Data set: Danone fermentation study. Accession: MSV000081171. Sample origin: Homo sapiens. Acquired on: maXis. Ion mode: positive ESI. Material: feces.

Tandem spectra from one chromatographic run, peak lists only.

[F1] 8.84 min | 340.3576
(79.050, 2%)|(83.085, 2%)|(88.075, 2%)|(100.122, 2%)|(102.093, 2%)|(103.040, 1%)|(105.033, 2%)|(115.036, 2%)|(139.114, 2%)|(163.076, 8%)|(163.150, 2%)|(186.192, 2%)|(201.205, 2%)|(214.215, 2%)|(228.238, 2%)|(229.194, 2%)|(240.232, 2%)|(256.258, 1%)|(270.277, 1%)|(283.270, 2%)|(285.185, 1%)|(294.282, 1%)|(295.186, 2%)|(337.114, 3%)|(338.062, 2%)|(338.110, 16%)|(338.341, 8%)|(340.358, 100%)

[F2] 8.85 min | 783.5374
(87.044, 90%)|(101.072, 15%)|(115.073, 13%)|(157.115, 11%)|(175.135, 11%)|(200.122, 15%)|(203.125, 22%)|(229.143, 29%)|(233.167, 9%)|(287.185, 9%)|(357.187, 12%)|(387.244, 9%)|(462.899, 9%)|(475.284, 12%)|(573.366, 12%)|(574.366, 10%)|(649.417, 9%)|(684.504, 10%)|(707.462, 12%)|(762.516, 53%)|(763.009, 16%)|(779.431, 14%)|(779.530, 17%)|(780.576, 23%)|(781.051, 20%)|(781.514, 12%)|(781.580, 18%)|(783.541, 100%)

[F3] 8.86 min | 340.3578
(83.086, 1%)|(88.081, 1%)|(97.098, 1%)|(98.105, 1%)|(102.087, 1%)|(103.040, 1%)|(109.100, 1%)|(113.134, 2%)|(116.102, 1%)|(117.093, 1%)|(137.127, 1%)|(139.109, 1%)|(162.908, 1%)|(163.079, 5%)|(175.055, 1%)|(190.893, 2%)|(224.217, 1%)|(240.232, 1%)|(257.095, 1%)|(268.335, 1%)|(302.695, 1%)|(321.314, 1%)|(322.173, 1%)|(322.316, 1%)|(337.114, 3%)|(338.108, 31%)|(338.340, 7%)|(340.358, 100%)

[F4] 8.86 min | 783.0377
(81.031, 13%)|(87.044, 100%)|(97.063, 10%)|(101.098, 9%)|(175.132, 21%)|(203.132, 17%)|(233.186, 12%)|(284.707, 9%)|(287.185, 13%)|(309.209, 12%)|(313.203, 16%)|(341.196, 8%)|(417.256, 11%)|(429.292, 8%)|(581.449, 10%)|(733.492, 13%)|(762.514, 39%)|(763.014, 14%)|(779.425, 15%)|(779.478, 11%)|(779.524, 20%)|(779.575, 12%)|(780.380, 12%)|(780.555, 31%)|(781.064, 24%)|(781.492, 9%)|(781.523, 12%)|(783.034, 86%)

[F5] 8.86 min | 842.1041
(81.033, 55%)|(87.044, 38%)|(117.091, 100%)|(175.137, 54%)|(233.177, 56%)|(255.150, 39%)|(273.186, 37%)|(331.207, 26%)|(337.101, 34%)|(365.138, 73%)|(366.132, 24%)|(389.249, 53%)|(429.279, 27%)|(505.335, 83%)|(532.371, 35%)|(563.372, 44%)|(564.417, 29%)|(621.421, 60%)|(648.943, 25%)|(679.457, 38%)|(838.273, 31%)|(839.238, 35%)|(839.573, 37%)|(839.612, 46%)|(840.138, 62%)|(840.265, 40%)|(840.566, 44%)|(842.101, 94%)

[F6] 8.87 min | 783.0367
(81.033, 15%)|(87.044, 78%)|(88.048, 8%)|(117.089, 13%)|(145.088, 7%)|(185.090, 6%)|(203.131, 17%)|(208.119, 6%)|(229.143, 7%)|(233.175, 12%)|(258.156, 10%)|(262.212, 8%)|(337.116, 7%)|(403.332, 6%)|(649.410, 8%)|(705.377, 6%)|(733.494, 6%)|(740.021, 7%)|(747.502, 7%)|(762.505, 16%)|(763.009, 16%)|(763.532, 7%)|(779.477, 12%)|(779.536, 14%)|(780.459, 8%)|(780.563, 25%)|(781.052, 26%)|(783.037, 100%)

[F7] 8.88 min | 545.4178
(81.028, 2%)|(109.065, 2%)|(115.078, 2%)|(123.115, 2%)|(145.100, 2%)|(165.092, 1%)|(175.129, 1%)|(235.119, 2%)|(261.054, 2%)|(261.147, 55%)|(261.188, 2%)|(262.148, 14%)|(263.159, 2%)|(265.145, 1%)|(297.154, 1%)|(317.196, 1%)|(329.191, 1%)|(331.174, 2%)|(369.329, 1%)|(389.191, 1%)|(524.462, 2%)|(526.133, 2%)|(530.383, 1%)|(542.855, 2%)|(543.394, 3%)|(543.453, 2%)|(543.680, 1%)|(545.415, 100%)

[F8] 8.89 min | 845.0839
(87.045, 2%)|(99.081, 2%)|(117.091, 5%)|(157.117, 2%)|(175.132, 4%)|(215.140, 2%)|(233.174, 2%)|(244.164, 4%)|(273.187, 2%)|(337.102, 2%)|(447.294, 4%)|(505.350, 2%)|(621.424, 2%)|(677.455, 2%)|(679.470, 2%)|(737.500, 2%)|(795.548, 2%)|(808.024, 2%)|(833.591, 3%)|(834.100, 2%)|(841.575, 3%)|(841.614, 2%)|(841.650, 2%)|(841.915, 2%)|(842.106, 23%)|(842.609, 21%)|(843.111, 14%)|(845.086, 100%)

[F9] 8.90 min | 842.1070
(81.031, 11%)|(99.079, 8%)|(117.091, 39%)|(157.105, 9%)|(157.114, 9%)|(175.133, 20%)|(233.174, 7%)|(244.168, 7%)|(273.184, 7%)|(291.219, 8%)|(302.207, 8%)|(313.199, 9%)|(331.210, 9%)|(389.250, 19%)|(447.293, 15%)|(505.334, 16%)|(563.372, 16%)|(564.379, 8%)|(621.419, 22%)|(679.447, 13%)|(737.501, 22%)|(795.548, 15%)|(833.594, 10%)|(834.093, 16%)|(839.555, 9%)|(839.625, 16%)|(840.123, 14%)|(842.106, 100%)

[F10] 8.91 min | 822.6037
(87.043, 18%)|(99.082, 23%)|(101.079, 13%)|(101.095, 20%)|(108.085, 19%)|(115.075, 25%)|(117.091, 100%)|(133.087, 11%)|(137.101, 11%)|(157.120, 20%)|(166.128, 20%)|(173.121, 19%)|(175.134, 88%)|(204.158, 22%)|(215.163, 12%)|(233.173, 78%)|(262.194, 33%)|(291.219, 38%)|(337.109, 17%)|(347.242, 10%)|(349.261, 10%)|(407.308, 10%)|(465.339, 13%)|(523.391, 15%)|(541.401, 12%)|(657.485, 12%)|(819.602, 15%)|(820.572, 21%)

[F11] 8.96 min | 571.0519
(81.029, 5%)|(115.075, 4%)|(117.093, 8%)|(140.070, 6%)|(157.104, 8%)|(175.133, 5%)|(215.144, 9%)|(233.113, 5%)|(233.169, 4%)|(267.175, 5%)|(273.160, 4%)|(273.183, 5%)|(283.285, 9%)|(302.212, 4%)|(305.869, 6%)|(310.318, 4%)|(311.312, 7%)|(312.320, 10%)|(319.182, 4%)|(351.223, 6%)|(371.246, 6%)|(409.781, 5%)|(447.292, 4%)|(506.345, 5%)|(563.367, 4%)|(567.572, 8%)|(569.404, 5%)|(571.054, 100%)

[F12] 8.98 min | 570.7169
(81.030, 6%)|(117.091, 13%)|(140.070, 4%)|(157.100, 5%)|(175.131, 5%)|(186.123, 5%)|(247.829, 5%)|(279.192, 4%)|(282.280, 11%)|(283.280, 34%)|(284.286, 14%)|(299.315, 5%)|(309.326, 4%)|(310.315, 18%)|(311.313, 28%)|(312.318, 10%)|(319.187, 7%)|(328.335, 5%)|(337.105, 5%)|(371.241, 6%)|(447.291, 10%)|(448.303, 5%)|(505.342, 6%)|(526.872, 4%)|(564.378, 5%)|(567.573, 27%)|(568.574, 12%)|(570.721, 100%)

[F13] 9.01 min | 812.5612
(81.029, 8%)|(83.087, 8%)|(87.045, 64%)|(99.079, 13%)|(115.073, 7%)|(117.088, 18%)|(175.134, 13%)|(203.121, 7%)|(229.142, 11%)|(233.178, 13%)|(258.164, 19%)|(264.187, 9%)|(365.131, 14%)|(417.255, 9%)|(471.324, 7%)|(475.283, 8%)|(487.338, 9%)|(649.412, 11%)|(762.511, 11%)|(775.519, 10%)|(791.540, 24%)|(792.037, 20%)|(792.518, 11%)|(808.576, 7%)|(809.583, 36%)|(810.080, 17%)|(810.601, 13%)|(812.563, 100%)

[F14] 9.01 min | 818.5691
(81.032, 4%)|(87.045, 15%)|(101.096, 6%)|(108.085, 4%)|(115.075, 11%)|(117.091, 14%)|(157.121, 5%)|(175.133, 15%)|(200.124, 5%)|(203.128, 7%)|(204.157, 7%)|(229.141, 4%)|(233.176, 10%)|(262.198, 5%)|(291.220, 10%)|(305.873, 4%)|(320.232, 3%)|(374.250, 4%)|(417.246, 4%)|(792.039, 8%)|(792.538, 7%)|(814.448, 4%)|(814.537, 76%)|(815.042, 100%)|(815.429, 3%)|(815.538, 66%)|(816.049, 27%)|(816.552, 8%)

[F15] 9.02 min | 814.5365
(81.030, 5%)|(87.044, 28%)|(101.094, 4%)|(117.090, 4%)|(157.124, 3%)|(175.133, 3%)|(200.122, 7%)|(203.129, 4%)|(229.142, 5%)|(233.176, 2%)|(261.169, 3%)|(284.709, 3%)|(287.184, 4%)|(337.106, 4%)|(417.254, 3%)|(473.270, 3%)|(475.281, 3%)|(763.013, 3%)|(791.526, 8%)|(792.034, 8%)|(792.542, 4%)|(810.586, 3%)|(811.593, 4%)|(812.059, 41%)|(812.456, 4%)|(812.479, 4%)|(812.563, 27%)|(814.538, 100%)

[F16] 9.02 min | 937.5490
(99.081, 4%)|(337.098, 7%)|(365.139, 4%)|(367.035, 4%)|(547.362, 4%)|(693.282, 3%)|(695.289, 3%)|(733.415, 4%)|(736.428, 3%)|(751.349, 3%)|(767.418, 8%)|(807.412, 6%)|(808.410, 10%)|(842.497, 6%)|(865.376, 3%)|(879.463, 4%)|(880.942, 4%)|(881.434, 7%)|(881.492, 6%)|(883.487, 4%)|(903.992, 5%)|(933.689, 4%)|(934.695, 3%)|(935.348, 5%)|(935.384, 4%)|(935.536, 58%)|(935.655, 7%)|(937.551, 100%)

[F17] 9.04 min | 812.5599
(81.029, 9%)|(87.045, 57%)|(99.082, 5%)|(101.096, 12%)|(117.091, 12%)|(133.099, 5%)|(145.090, 5%)|(197.115, 6%)|(200.121, 7%)|(203.125, 15%)|(229.145, 10%)|(233.170, 8%)|(258.165, 9%)|(337.108, 7%)|(438.306, 5%)|(475.288, 6%)|(505.330, 7%)|(711.023, 5%)|(762.505, 8%)|(763.012, 8%)|(763.535, 6%)|(791.532, 15%)|(792.044, 21%)|(808.904, 5%)|(809.586, 19%)|(810.089, 14%)|(810.550, 6%)|(812.559, 100%)

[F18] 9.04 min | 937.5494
(119.089, 3%)|(251.124, 7%)|(337.106, 2%)|(365.137, 2%)|(365.186, 3%)|(377.192, 2%)|(410.241, 2%)|(491.265, 3%)|(493.261, 2%)|(677.287, 3%)|(677.365, 2%)|(695.289, 3%)|(705.342, 6%)|(723.341, 2%)|(751.349, 7%)|(752.354, 2%)|(780.427, 2%)|(807.353, 2%)|(807.415, 9%)|(808.411, 4%)|(809.433, 2%)|(825.424, 2%)|(880.616, 2%)|(881.493, 7%)|(882.473, 3%)|(934.675, 5%)|(935.542, 46%)|(937.548, 100%)

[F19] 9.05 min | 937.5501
(117.096, 2%)|(152.082, 2%)|(228.998, 2%)|(251.125, 4%)|(409.110, 1%)|(621.230, 2%)|(649.285, 3%)|(677.266, 2%)|(678.286, 2%)|(705.342, 2%)|(733.349, 1%)|(751.356, 4%)|(752.350, 2%)|(765.563, 1%)|(779.431, 1%)|(807.406, 8%)|(808.423, 2%)|(879.464, 2%)|(881.484, 8%)|(882.543, 2%)|(933.434, 1%)|(933.625, 2%)|(933.675, 2%)|(934.563, 2%)|(935.535, 26%)|(935.656, 2%)|(935.720, 2%)|(937.552, 100%)

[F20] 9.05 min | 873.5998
(117.089, 5%)|(175.131, 4%)|(244.165, 3%)|(337.108, 3%)|(447.296, 4%)|(459.217, 5%)|(460.221, 4%)|(461.235, 4%)|(505.329, 4%)|(533.255, 20%)|(534.261, 9%)|(563.377, 5%)|(592.272, 8%)|(593.274, 31%)|(594.276, 16%)|(595.294, 3%)|(621.415, 4%)|(679.464, 3%)|(737.499, 3%)|(795.548, 3%)|(862.606, 3%)|(863.117, 4%)|(870.555, 5%)|(870.600, 3%)|(871.127, 16%)|(871.474, 3%)|(871.576, 32%)|(873.604, 100%)

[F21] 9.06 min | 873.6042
(117.090, 4%)|(175.133, 6%)|(186.130, 2%)|(233.173, 3%)|(244.169, 2%)|(273.188, 2%)|(302.209, 3%)|(447.291, 2%)|(459.218, 3%)|(460.228, 3%)|(505.326, 2%)|(533.255, 12%)|(534.259, 3%)|(563.378, 3%)|(564.391, 2%)|(592.267, 7%)|(593.278, 21%)|(594.276, 7%)|(621.415, 2%)|(737.506, 3%)|(795.543, 2%)|(796.539, 3%)|(853.585, 2%)|(863.106, 2%)|(870.603, 4%)|(871.127, 28%)|(871.578, 38%)|(873.604, 100%)

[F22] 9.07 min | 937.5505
(178.097, 3%)|(194.996, 2%)|(213.002, 1%)|(251.126, 2%)|(321.242, 2%)|(337.099, 1%)|(395.026, 3%)|(404.211, 1%)|(418.213, 2%)|(453.302, 1%)|(677.285, 3%)|(678.289, 2%)|(751.361, 7%)|(752.356, 3%)|(771.382, 2%)|(779.418, 2%)|(807.421, 7%)|(808.416, 3%)|(825.382, 2%)|(851.567, 3%)|(879.459, 2%)|(881.479, 6%)|(882.484, 2%)|(933.623, 3%)|(933.705, 1%)|(934.674, 2%)|(935.541, 15%)|(937.549, 100%)

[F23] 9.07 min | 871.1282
(81.031, 8%)|(87.043, 8%)|(99.080, 11%)|(117.093, 18%)|(389.253, 10%)|(429.292, 8%)|(447.220, 8%)|(447.293, 8%)|(459.226, 23%)|(460.223, 18%)|(505.225, 11%)|(505.338, 16%)|(519.232, 9%)|(533.256, 80%)|(534.263, 31%)|(563.374, 23%)|(592.268, 31%)|(593.276, 100%)|(594.282, 33%)|(595.267, 8%)|(621.417, 14%)|(679.459, 11%)|(737.506, 19%)|(795.546, 16%)|(853.589, 13%)|(863.127, 9%)|(868.621, 10%)|(871.127, 56%)

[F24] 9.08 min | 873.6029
(81.031, 3%)|(117.090, 4%)|(175.131, 3%)|(186.123, 2%)|(244.168, 2%)|(302.210, 2%)|(389.260, 2%)|(447.295, 3%)|(459.219, 3%)|(461.233, 2%)|(505.223, 2%)|(505.333, 3%)|(533.255, 6%)|(534.257, 3%)|(563.386, 2%)|(592.271, 4%)|(593.277, 12%)|(594.280, 5%)|(621.419, 2%)|(679.454, 3%)|(737.504, 3%)|(853.595, 3%)|(870.122, 3%)|(870.631, 3%)|(871.127, 24%)|(871.576, 31%)|(871.624, 29%)|(873.605, 100%)

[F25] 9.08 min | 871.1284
(99.078, 9%)|(117.091, 32%)|(175.134, 21%)|(186.125, 9%)|(331.209, 13%)|(389.259, 22%)|(447.291, 20%)|(459.217, 19%)|(460.220, 10%)|(461.228, 12%)|(503.316, 10%)|(505.339, 16%)|(520.243, 8%)|(533.258, 46%)|(534.257, 21%)|(563.373, 25%)|(592.271, 38%)|(593.275, 100%)|(594.280, 42%)|(621.419, 23%)|(679.461, 25%)|(737.503, 15%)|(795.550, 15%)|(853.586, 17%)|(868.652, 21%)|(869.159, 11%)|(869.571, 10%)|(871.124, 96%)

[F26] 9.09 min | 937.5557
(194.992, 3%)|(213.007, 3%)|(252.131, 3%)|(275.020, 3%)|(337.103, 6%)|(338.109, 3%)|(453.364, 3%)|(620.505, 2%)|(677.276, 4%)|(679.361, 3%)|(705.346, 3%)|(751.351, 8%)|(752.351, 5%)|(765.562, 6%)|(779.407, 3%)|(780.429, 3%)|(807.410, 14%)|(835.477, 3%)|(880.289, 3%)|(880.462, 3%)|(881.490, 5%)|(882.488, 3%)|(882.538, 4%)|(933.669, 3%)|(934.161, 3%)|(934.377, 3%)|(935.539, 6%)|(937.547, 100%)

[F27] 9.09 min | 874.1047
(87.045, 2%)|(99.079, 2%)|(117.090, 5%)|(175.134, 2%)|(215.146, 2%)|(233.173, 2%)|(302.208, 2%)|(389.254, 2%)|(447.294, 3%)|(505.334, 3%)|(533.254, 6%)|(534.256, 2%)|(563.379, 4%)|(564.380, 2%)|(592.267, 2%)|(593.276, 8%)|(594.276, 3%)|(621.422, 3%)|(679.460, 2%)|(737.506, 3%)|(738.495, 2%)|(795.542, 2%)|(870.605, 3%)|(871.126, 24%)|(871.626, 22%)|(872.131, 10%)|(872.586, 18%)|(874.106, 100%)

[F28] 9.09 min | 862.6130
(81.031, 19%)|(87.045, 20%)|(99.080, 62%)|(101.096, 23%)|(115.076, 23%)|(117.091, 100%)|(118.095, 19%)|(157.124, 48%)|(159.138, 19%)|(175.133, 87%)|(186.124, 46%)|(215.147, 57%)|(233.176, 67%)|(244.166, 83%)|(273.187, 55%)|(291.218, 22%)|(302.208, 81%)|(331.227, 29%)|(360.250, 38%)|(389.254, 38%)|(389.774, 22%)|(447.298, 58%)|(563.380, 54%)|(621.417, 46%)|(679.463, 43%)|(737.506, 41%)|(795.541, 36%)|(853.591, 20%)

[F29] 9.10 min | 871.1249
(115.074, 9%)|(117.090, 29%)|(175.131, 13%)|(215.148, 10%)|(233.176, 12%)|(244.167, 9%)|(302.213, 9%)|(389.250, 15%)|(447.298, 31%)|(448.293, 10%)|(460.225, 10%)|(461.232, 9%)|(505.334, 21%)|(533.260, 47%)|(563.376, 21%)|(592.266, 18%)|(593.274, 64%)|(594.280, 27%)|(621.422, 25%)|(679.459, 18%)|(680.462, 9%)|(737.499, 22%)|(795.544, 23%)|(862.604, 9%)|(863.612, 8%)|(868.656, 18%)|(869.149, 14%)|(871.128, 100%)

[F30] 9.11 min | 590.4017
(81.034, 4%)|(87.044, 3%)|(99.044, 4%)|(101.101, 4%)|(186.125, 3%)|(215.146, 6%)|(286.861, 9%)|(305.876, 6%)|(309.326, 4%)|(310.309, 10%)|(342.218, 3%)|(389.256, 4%)|(438.283, 4%)|(447.298, 4%)|(449.367, 3%)|(467.316, 3%)|(496.334, 4%)|(505.338, 5%)|(510.663, 3%)|(563.384, 3%)|(587.495, 6%)|(587.554, 75%)|(588.418, 5%)|(588.549, 29%)|(588.901, 3%)|(590.402, 100%)

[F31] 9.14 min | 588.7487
(81.031, 35%)|(87.044, 34%)|(115.074, 33%)|(117.090, 79%)|(175.133, 47%)|(186.126, 85%)|(228.818, 34%)|(244.170, 70%)|(247.832, 61%)|(248.166, 45%)|(273.187, 76%)|(286.860, 43%)|(302.207, 30%)|(306.207, 43%)|(331.203, 54%)|(331.732, 33%)|(389.249, 54%)|(438.299, 51%)|(447.297, 100%)|(467.313, 50%)|(496.333, 34%)|(505.334, 75%)|(586.909, 35%)

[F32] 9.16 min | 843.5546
(81.033, 6%)|(87.044, 30%)|(88.048, 5%)|(117.090, 4%)|(145.085, 4%)|(175.124, 3%)|(200.124, 3%)|(203.128, 4%)|(215.141, 3%)|(233.171, 5%)|(258.158, 4%)|(313.207, 4%)|(337.106, 9%)|(515.343, 3%)|(545.366, 4%)|(589.368, 3%)|(820.558, 8%)|(821.062, 17%)|(821.544, 4%)|(839.576, 6%)|(839.903, 4%)|(840.593, 6%)|(840.902, 4%)|(841.082, 28%)|(841.258, 3%)|(841.583, 50%)|(841.912, 4%)|(843.557, 100%)

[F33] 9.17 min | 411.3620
(81.070, 6%)|(95.086, 4%)|(121.102, 3%)|(135.112, 3%)|(147.082, 5%)|(147.116, 9%)|(155.111, 4%)|(161.129, 4%)|(163.144, 5%)|(175.156, 4%)|(199.071, 5%)|(211.145, 4%)|(218.204, 7%)|(229.178, 4%)|(239.175, 4%)|(257.049, 3%)|(271.229, 4%)|(285.262, 4%)|(333.686, 4%)|(356.036, 3%)|(369.227, 3%)|(372.192, 3%)|(409.376, 9%)|(411.365, 100%)

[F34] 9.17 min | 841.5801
(87.044, 75%)|(101.093, 7%)|(117.092, 9%)|(175.131, 7%)|(203.126, 17%)|(229.142, 7%)|(258.164, 6%)|(287.183, 8%)|(313.732, 5%)|(337.105, 12%)|(353.730, 6%)|(365.134, 8%)|(399.229, 7%)|(415.224, 6%)|(499.365, 6%)|(503.323, 6%)|(591.367, 9%)|(765.487, 6%)|(820.552, 22%)|(821.054, 25%)|(821.552, 19%)|(837.587, 9%)|(838.516, 7%)|(838.603, 18%)|(839.104, 17%)|(839.612, 20%)|(839.893, 6%)|(841.577, 100%)

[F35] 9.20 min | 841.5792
(81.030, 8%)|(87.044, 62%)|(99.080, 6%)|(101.096, 9%)|(117.090, 14%)|(157.124, 6%)|(175.132, 6%)|(203.128, 20%)|(229.141, 6%)|(258.168, 7%)|(261.168, 6%)|(313.196, 6%)|(337.112, 9%)|(365.138, 14%)|(458.279, 6%)|(475.301, 6%)|(649.426, 6%)|(792.033, 10%)|(793.534, 6%)|(820.556, 21%)|(821.055, 27%)|(821.566, 8%)|(837.558, 9%)|(838.580, 13%)|(838.612, 17%)|(839.101, 25%)|(839.604, 17%)|(841.582, 100%)

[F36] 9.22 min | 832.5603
(81.033, 16%)|(87.043, 100%)|(88.048, 9%)|(99.080, 11%)|(117.089, 30%)|(145.083, 20%)|(157.125, 8%)|(175.134, 21%)|(190.898, 11%)|(200.122, 39%)|(203.123, 36%)|(215.146, 12%)|(229.145, 35%)|(233.175, 11%)|(258.161, 34%)|(261.162, 14%)|(262.174, 8%)|(287.185, 15%)|(305.212, 9%)|(319.205, 10%)|(360.764, 11%)|(417.207, 8%)|(465.342, 9%)|(666.555, 10%)|(668.550, 13%)|(823.528, 10%)|(829.603, 20%)|(830.605, 9%)

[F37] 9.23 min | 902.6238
(81.028, 3%)|(99.079, 4%)|(118.097, 3%)|(145.088, 4%)|(175.133, 6%)|(186.121, 3%)|(195.143, 4%)|(234.178, 3%)|(244.167, 5%)|(291.211, 4%)|(327.189, 4%)|(361.260, 4%)|(365.134, 5%)|(543.411, 4%)|(587.549, 5%)|(612.449, 3%)|(734.625, 4%)|(735.441, 3%)|(795.550, 3%)|(815.540, 3%)|(874.613, 5%)|(898.699, 6%)|(899.125, 4%)|(899.670, 21%)|(900.146, 24%)|(900.570, 4%)|(900.653, 24%)|(902.624, 100%)

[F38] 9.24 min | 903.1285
(87.046, 4%)|(101.069, 7%)|(115.075, 4%)|(117.092, 5%)|(157.120, 2%)|(175.131, 3%)|(233.174, 3%)|(244.168, 3%)|(273.188, 3%)|(429.297, 2%)|(505.331, 4%)|(563.365, 4%)|(587.552, 4%)|(588.552, 4%)|(621.417, 4%)|(622.420, 3%)|(679.435, 2%)|(738.508, 3%)|(873.601, 4%)|(874.605, 3%)|(879.099, 2%)|(899.134, 6%)|(899.625, 8%)|(900.145, 26%)|(900.649, 31%)|(901.153, 22%)|(901.627, 17%)|(903.129, 100%)

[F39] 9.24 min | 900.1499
(117.090, 58%)|(157.119, 19%)|(159.136, 20%)|(233.172, 23%)|(244.173, 18%)|(272.182, 22%)|(337.106, 23%)|(343.182, 19%)|(447.295, 19%)|(563.378, 23%)|(587.546, 22%)|(588.548, 26%)|(619.404, 24%)|(621.417, 21%)|(639.535, 18%)|(679.469, 21%)|(735.519, 22%)|(737.501, 24%)|(814.535, 21%)|(853.580, 22%)|(891.638, 25%)|(895.707, 21%)|(896.595, 33%)|(897.151, 25%)|(897.600, 21%)|(897.668, 65%)|(898.179, 29%)|(900.150, 100%)

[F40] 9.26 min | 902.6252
(87.044, 3%)|(99.084, 3%)|(101.072, 3%)|(115.074, 3%)|(117.089, 3%)|(141.129, 2%)|(175.132, 2%)|(206.141, 2%)|(215.142, 2%)|(233.178, 2%)|(389.247, 2%)|(447.300, 2%)|(505.336, 2%)|(545.424, 2%)|(563.375, 2%)|(587.540, 2%)|(588.557, 2%)|(621.413, 2%)|(737.508, 3%)|(796.532, 2%)|(892.648, 2%)|(898.674, 3%)|(899.138, 2%)|(899.633, 8%)|(900.152, 24%)|(900.650, 28%)|(900.746, 2%)|(902.627, 100%)

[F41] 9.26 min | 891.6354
(81.030, 37%)|(87.046, 15%)|(99.081, 22%)|(101.095, 19%)|(115.076, 29%)|(117.091, 100%)|(157.124, 23%)|(175.134, 53%)|(186.127, 18%)|(215.149, 19%)|(233.176, 42%)|(244.166, 25%)|(273.189, 49%)|(291.219, 27%)|(302.212, 17%)|(313.202, 22%)|(331.229, 16%)|(447.297, 18%)|(505.337, 30%)|(547.429, 15%)|(563.374, 21%)|(621.415, 34%)|(679.458, 29%)|(680.482, 15%)|(737.516, 16%)|(795.535, 17%)|(887.597, 21%)|(889.660, 40%)

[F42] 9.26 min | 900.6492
(99.080, 15%)|(117.089, 63%)|(135.082, 10%)|(157.123, 11%)|(175.133, 10%)|(215.148, 14%)|(371.239, 13%)|(389.253, 10%)|(426.303, 9%)|(447.290, 16%)|(473.855, 11%)|(505.318, 11%)|(506.338, 13%)|(561.363, 12%)|(563.367, 13%)|(621.419, 21%)|(680.459, 15%)|(737.500, 19%)|(795.554, 10%)|(840.901, 10%)|(896.655, 12%)|(897.674, 41%)|(898.158, 10%)|(898.665, 20%)|(898.938, 10%)|(899.067, 13%)|(899.126, 33%)|(900.649, 100%)

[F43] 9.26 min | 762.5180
(81.031, 12%)|(87.045, 17%)|(99.078, 21%)|(101.068, 8%)|(117.092, 24%)|(157.105, 18%)|(157.122, 24%)|(166.132, 9%)|(206.144, 12%)|(233.175, 14%)|(248.183, 9%)|(261.105, 11%)|(293.202, 10%)|(295.192, 8%)|(305.872, 9%)|(337.103, 8%)|(354.233, 9%)|(441.307, 8%)|(525.359, 9%)|(554.366, 11%)|(595.472, 8%)|(621.409, 9%)|(739.513, 12%)|(759.543, 12%)|(760.032, 28%)|(760.204, 8%)|(760.534, 31%)|(762.515, 100%)

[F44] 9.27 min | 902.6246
(99.081, 3%)|(117.093, 2%)|(175.130, 2%)|(233.174, 2%)|(244.173, 1%)|(302.207, 2%)|(313.197, 2%)|(331.210, 2%)|(389.251, 2%)|(447.305, 2%)|(505.345, 3%)|(563.379, 3%)|(587.555, 2%)|(621.413, 2%)|(622.430, 2%)|(679.457, 3%)|(736.508, 2%)|(737.500, 3%)|(795.549, 2%)|(796.540, 1%)|(853.565, 2%)|(854.599, 2%)|(898.669, 2%)|(899.132, 4%)|(899.646, 5%)|(900.146, 23%)|(900.650, 24%)|(902.626, 100%)

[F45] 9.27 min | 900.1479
(99.080, 10%)|(115.075, 14%)|(117.091, 18%)|(157.104, 6%)|(157.123, 9%)|(175.132, 21%)|(233.175, 9%)|(273.187, 9%)|(291.219, 9%)|(371.245, 7%)|(389.250, 18%)|(445.277, 7%)|(447.292, 28%)|(505.339, 24%)|(563.373, 14%)|(621.421, 15%)|(679.453, 7%)|(735.471, 7%)|(737.502, 20%)|(738.504, 8%)|(795.554, 13%)|(854.584, 8%)|(891.644, 7%)|(896.618, 7%)|(897.666, 21%)|(898.167, 17%)|(898.622, 7%)|(900.149, 100%)

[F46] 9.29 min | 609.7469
(81.031, 9%)|(115.076, 3%)|(117.091, 8%)|(157.123, 2%)|(186.121, 6%)|(215.147, 8%)|(233.177, 3%)|(244.169, 3%)|(247.832, 9%)|(248.170, 3%)|(267.168, 5%)|(273.193, 3%)|(325.886, 3%)|(332.209, 3%)|(371.238, 4%)|(389.253, 4%)|(408.275, 3%)|(423.357, 3%)|(438.288, 3%)|(447.290, 9%)|(505.336, 4%)|(546.366, 4%)|(563.374, 5%)|(609.749, 100%)

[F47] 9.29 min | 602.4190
(81.030, 25%)|(99.080, 22%)|(108.085, 14%)|(115.075, 16%)|(117.089, 50%)|(157.103, 26%)|(175.134, 27%)|(186.133, 15%)|(215.150, 13%)|(215.165, 14%)|(233.174, 23%)|(244.167, 26%)|(247.831, 23%)|(255.157, 12%)|(302.213, 17%)|(319.189, 100%)|(321.193, 18%)|(331.202, 15%)|(365.132, 22%)|(389.257, 33%)|(427.299, 17%)|(438.287, 34%)|(447.296, 21%)|(496.327, 29%)|(503.323, 16%)|(505.341, 20%)|(563.374, 18%)|(599.418, 19%)

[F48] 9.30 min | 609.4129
(81.031, 5%)|(87.043, 5%)|(117.088, 4%)|(149.133, 3%)|(157.103, 3%)|(175.131, 4%)|(177.131, 3%)|(233.170, 4%)|(244.170, 5%)|(267.177, 12%)|(272.181, 3%)|(302.213, 3%)|(306.209, 5%)|(313.208, 4%)|(331.210, 6%)|(331.249, 4%)|(371.249, 3%)|(380.244, 5%)|(380.743, 4%)|(389.267, 4%)|(438.285, 6%)|(447.297, 4%)|(467.303, 4%)|(496.332, 3%)|(563.387, 4%)|(606.426, 6%)|(607.435, 4%)|(609.415, 100%)

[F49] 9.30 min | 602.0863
(81.033, 57%)|(115.073, 40%)|(117.092, 50%)|(157.115, 22%)|(175.131, 44%)|(186.127, 25%)|(215.144, 31%)|(233.176, 35%)|(244.165, 44%)|(247.832, 57%)|(248.165, 26%)|(261.108, 22%)|(273.186, 54%)|(291.213, 30%)|(302.210, 52%)|(319.185, 100%)|(331.232, 24%)|(365.133, 21%)|(371.242, 32%)|(380.246, 24%)|(389.248, 35%)|(409.275, 31%)|(429.281, 21%)|(447.288, 42%)|(448.292, 24%)|(496.330, 30%)|(505.327, 38%)|(599.433, 32%)

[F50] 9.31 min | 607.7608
(81.032, 34%)|(101.096, 42%)|(117.089, 100%)|(175.132, 62%)|(186.123, 67%)|(214.144, 40%)|(215.146, 61%)|(233.175, 48%)|(247.833, 48%)|(267.173, 85%)|(273.186, 44%)|(286.861, 42%)|(302.212, 54%)|(305.891, 34%)|(325.222, 38%)|(365.138, 44%)|(383.255, 38%)|(438.310, 38%)|(438.786, 48%)|(447.290, 38%)|(496.328, 35%)|(505.334, 94%)|(554.364, 38%)|(563.376, 57%)|(604.407, 42%)|(604.456, 81%)|(605.390, 34%)|(605.435, 68%)

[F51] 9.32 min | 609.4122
(81.031, 5%)|(117.092, 6%)|(175.129, 3%)|(186.124, 4%)|(215.145, 7%)|(244.167, 3%)|(247.832, 2%)|(248.161, 2%)|(267.175, 6%)|(267.856, 3%)|(302.195, 2%)|(325.219, 4%)|(331.218, 3%)|(351.229, 3%)|(380.241, 3%)|(389.242, 3%)|(409.276, 5%)|(447.292, 3%)|(467.315, 3%)|(505.341, 4%)|(506.344, 3%)|(563.384, 3%)|(609.413, 100%)
